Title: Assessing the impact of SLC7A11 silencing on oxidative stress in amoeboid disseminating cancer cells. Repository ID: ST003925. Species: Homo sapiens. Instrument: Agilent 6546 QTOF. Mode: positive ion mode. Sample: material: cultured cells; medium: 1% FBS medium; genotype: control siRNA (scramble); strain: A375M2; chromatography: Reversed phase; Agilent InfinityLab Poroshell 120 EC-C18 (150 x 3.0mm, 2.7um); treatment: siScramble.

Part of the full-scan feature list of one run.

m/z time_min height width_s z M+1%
460.410 19.73 7.8e3 7 - -
601.335 19.73 7.1e3 16 - -
312.324 19.73 6.1e3 11 - -
797.520 19.73 6.0e3 4 - -
459.382 19.73 5.2e3 42 - -
665.558 19.75 1.5e4 4 - -
384.216 19.75 1.4e4 9 - -
801.492 19.75 1.1e4 6 - -
879.517 19.75 9.0e3 5 - -
476.272 19.75 7.3e3 7 - -
317.208 19.75 6.4e3 25 - -
499.220 19.76 1.0e4 8 - -
570.313 19.76 7.7e3 12 - -
964.708 19.76 7.7e3 22 - -
453.262 19.76 6.5e3 14 - -
485.357 19.76 6.4e3 10 - -
315.174 19.76 5.3e3 14 - -
322.269 19.78 1.1e4 5 - -
679.329 19.78 6.9e3 5 - -
548.332 19.78 6.0e3 6 - -
1051.857 19.78 5.2e3 4 - -
366.137 19.80 1.8e4 12 - -
443.259 19.80 1.5e4 8 - -
939.585 19.80 6.4e3 5 - -
250.176 19.80 5.2e3 8 - -
613.294 19.81 1.5e4 5 - -
757.466 19.81 1.4e4 5 1 51
408.306 19.81 1.2e4 15 - -
530.422 19.81 1.2e4 6 - -
367.128 19.81 8.6e3 10 - -
327.214 19.81 6.4e3 5 - -
389.170 19.81 6.3e3 7 - -
663.331 19.81 6.0e3 9 - -
437.191 19.83 2.2e4 5 - -
605.418 19.83 5.9e3 21 - -
713.441 19.85 1.8e4 6 1 52
458.284 19.85 1.3e4 5 - -
709.466 19.85 9.4e3 4 - -
887.390 19.85 7.3e3 8 - -
467.225 19.86 2.4e4 5 - -
512.282 19.86 2.1e4 5 1 47
526.273 19.86 2.1e4 5 - -
565.295 19.86 1.7e4 6 - -
641.558 19.86 1.6e4 5 - -
897.606 19.86 1.4e4 11 1 47
487.185 19.86 1.4e4 4 - -
1019.603 19.86 1.3e4 5 1 67
680.300 19.86 1.1e4 4 - -
763.316 19.86 6.4e3 12 - -
545.415 19.88 5.3e3 5 - -
565.229 19.90 1.8e4 8 - -
237.111 19.90 1.3e4 4 - -
303.202 19.90 1.1e4 6 - -
318.239 19.90 8.8e3 6 - -
281.220 19.90 6.1e3 4 - -
370.214 19.90 5.9e3 4 - -
338.233 19.90 5.2e3 6 - -
481.405 19.91 7.5e3 4 - -
565.528 19.93 2.6e4 5 - -
